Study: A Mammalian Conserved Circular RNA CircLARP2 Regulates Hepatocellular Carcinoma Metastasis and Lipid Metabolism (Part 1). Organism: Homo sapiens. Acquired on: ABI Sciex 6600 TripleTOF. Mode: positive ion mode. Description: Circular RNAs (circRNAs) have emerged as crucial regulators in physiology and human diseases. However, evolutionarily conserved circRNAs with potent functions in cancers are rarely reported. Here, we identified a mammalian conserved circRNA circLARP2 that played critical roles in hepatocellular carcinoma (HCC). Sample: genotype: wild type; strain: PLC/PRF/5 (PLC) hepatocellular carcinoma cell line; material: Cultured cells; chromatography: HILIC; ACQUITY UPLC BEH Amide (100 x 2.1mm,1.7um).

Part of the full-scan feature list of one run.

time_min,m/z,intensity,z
5.77,339.092,3.4e3,-
5.77,165.053,2.9e3,-
5.77,277.083,2.6e3,-
5.77,389.249,2.6e3,-
5.77,182.056,2.0e3,-
5.77,119.698,1.9e3,-
5.78,299.051,2.0e3,-
5.80,663.341,5.5e3,-
5.80,596.148,4.2e3,-
5.80,375.233,2.7e3,1
5.80,685.325,2.7e3,-
5.80,230.124,2.6e3,-
5.80,605.147,2.3e3,-
5.80,581.134,1.9e3,-
5.80,568.231,1.9e3,-
5.81,219.071,1.3e4,1
5.81,455.108,1.2e4,1
5.81,314.070,1.1e4,1
5.81,464.107,6.2e3,1
5.81,641.358,5.9e3,-
5.81,501.150,4.5e3,1
5.81,323.071,4.2e3,-
5.81,510.151,3.6e3,1
5.81,582.104,3.5e3,-
5.81,152.068,3.4e3,-
5.81,369.110,3.2e3,-
5.81,407.164,2.7e3,-
5.81,189.004,2.7e3,-
5.81,442.125,1.8e3,-
5.82,151.047,1.4e4,1
5.82,432.060,1.0e4,-
5.82,573.099,9.9e3,-
5.82,213.063,8.7e3,1
5.82,306.994,5.1e3,-
5.82,360.110,4.5e3,1
5.82,235.043,3.7e3,-
5.82,322.966,3.6e3,-
5.82,299.169,3.6e3,-
5.82,98.983,3.5e3,-
5.82,714.141,3.4e3,1
5.82,217.118,3.3e3,-
5.82,448.033,2.4e3,-
5.82,700.094,2.1e3,-
5.83,920.480,6.4e3,1
5.83,476.225,4.2e3,1
5.83,198.090,3.8e3,-
5.83,345.139,3.0e3,-
5.83,123.054,1.9e3,-
5.85,898.499,9.7e3,1
5.85,185.103,8.1e3,-
5.85,70.064,6.8e3,-
5.85,112.075,6.5e3,1
5.85,176.110,3.5e3,-
5.85,246.107,3.3e3,-
5.85,460.745,3.3e3,2
5.85,482.723,2.9e3,2
5.85,86.061,2.4e3,-
5.85,942.457,2.2e3,1
5.86,187.107,6.1e3,-
5.86,402.083,3.9e3,1
5.86,985.526,2.1e3,1
5.86,136.076,1.9e3,-
5.87,76.039,1.6e4,-
5.87,314.083,9.2e3,-
5.87,116.070,5.8e3,-
5.87,274.092,5.3e3,-
5.87,138.065,4.7e3,-
5.87,776.420,4.4e3,2
5.87,336.067,2.7e3,-
5.87,165.055,2.1e3,-
5.88,256.093,9.2e3,1
5.88,182.083,2.3e3,-
5.88,347.096,2.3e3,-
5.90,399.144,1.5e4,1
5.90,110.070,1.1e4,1
5.90,327.091,3.6e3,1
5.90,318.128,3.2e3,-
5.90,182.080,2.9e3,-
5.90,72.044,2.8e3,-
5.90,609.169,2.6e3,-
5.91,157.060,1.2e4,1
5.91,231.145,6.6e3,-
5.91,206.055,5.5e3,-
5.91,288.202,3.6e3,-
5.91,240.094,3.6e3,-
5.91,299.099,3.4e3,-
5.91,468.128,3.1e3,-
5.91,160.106,3.1e3,-
5.91,147.111,2.3e3,-
5.91,164.091,2.2e3,-
5.92,436.231,9.5e3,1
5.92,111.055,4.6e3,-
5.92,685.281,4.1e3,1
5.92,435.233,3.4e3,-
5.92,272.125,3.1e3,-
5.92,250.093,3.0e3,-
5.92,257.122,3.0e3,-
5.92,601.791,2.4e3,2
5.92,230.123,2.4e3,-
5.92,278.075,2.1e3,-
5.94,365.105,1.6e4,1
5.94,381.078,1.1e4,1
5.94,471.204,7.9e3,1
5.94,1054.063,3.9e3,-
5.94,487.178,3.7e3,1
5.94,839.467,3.4e3,-
5.94,241.097,3.1e3,-
5.94,839.267,3.1e3,-
5.94,839.662,2.8e3,-
5.94,403.229,2.6e3,-
5.94,843.659,2.6e3,-
5.94,195.977,2.5e3,-
5.94,241.112,2.3e3,-
5.94,260.198,2.2e3,-
5.94,630.355,2.0e3,2
5.94,369.213,2.0e3,-
5.94,1059.571,1.9e3,-
5.95,229.155,1.5e4,1
5.95,1054.573,1.1e4,1
5.95,1049.583,1.0e4,-
5.95,1054.321,9.3e3,2
5.95,1048.574,8.1e3,-
5.95,1055.076,6.6e3,-
5.95,239.111,5.1e3,-
5.95,1060.070,4.1e3,2
5.95,266.078,3.3e3,-
5.95,1059.813,3.2e3,2
5.95,176.092,3.0e3,-
5.95,200.101,2.8e3,-
5.95,839.866,2.5e3,-
5.95,1065.565,2.4e3,-
5.95,844.058,2.3e3,-
5.95,351.185,2.1e3,-
5.95,844.258,2.0e3,-
5.95,520.756,1.8e3,-
5.96,244.093,1.2e4,-
5.96,188.175,7.6e3,-
5.96,316.223,3.8e3,1
5.96,227.138,3.8e3,-
5.96,255.085,2.9e3,-
5.96,178.058,2.1e3,-
5.96,158.080,1.9e3,-
5.96,428.738,1.9e3,2
5.98,467.223,3.4e3,-
5.98,547.168,2.0e3,-
5.98,359.202,1.9e3,-
5.99,86.060,1.5e4,-
5.99,68.049,2.4e3,-
5.99,811.391,2.3e3,1
6.00,173.092,1.0e4,1
6.00,69.033,5.9e3,-
6.00,385.255,5.1e3,1
6.01,274.187,9.0e3,1
6.01,328.112,3.6e3,1
6.01,220.100,2.8e3,-
6.01,581.288,1.9e3,-
6.03,428.203,1.1e4,1
6.03,280.092,9.4e3,-
6.03,450.187,7.1e3,1
6.03,375.233,3.7e3,1
6.03,466.159,3.3e3,-
6.03,351.161,2.0e3,-
6.03,448.231,2.0e3,-
6.04,166.051,7.3e3,1
6.04,296.066,6.3e3,-
6.04,327.087,1.9e3,-
6.06,188.035,1.2e4,-
6.06,389.213,4.4e3,1
6.06,149.024,3.9e3,-
6.06,446.270,3.7e3,1
6.06,204.008,2.5e3,-
6.06,305.106,2.3e3,-
6.06,243.134,2.0e3,-
6.07,130.049,5.6e3,1
6.07,540.304,2.7e3,2
6.07,169.056,2.5e3,-
6.07,225.989,2.2e3,-
6.08,132.102,2.1e3,-
6.09,145.669,1.2e4,-
6.09,291.226,1.9e3,-
6.10,147.077,2.9e3,-
6.10,128.953,2.2e3,-
6.10,98.975,2.1e3,-
6.11,60.080,5.1e3,-
6.11,442.175,2.2e3,-
6.11,136.074,1.9e3,-
6.12,416.164,3.8e3,-
6.12,149.026,3.2e3,-
6.12,432.091,2.4e3,-
6.13,247.163,7.2e3,1
6.13,265.108,4.9e3,-
6.13,432.134,2.7e3,-
6.13,243.074,2.7e3,-
6.13,291.052,2.3e3,-
6.15,385.219,4.8e3,-
6.15,227.098,4.6e3,1
6.15,192.072,4.5e3,-
6.15,367.120,3.1e3,-
6.15,169.059,2.3e3,-
6.15,150.015,2.2e3,-
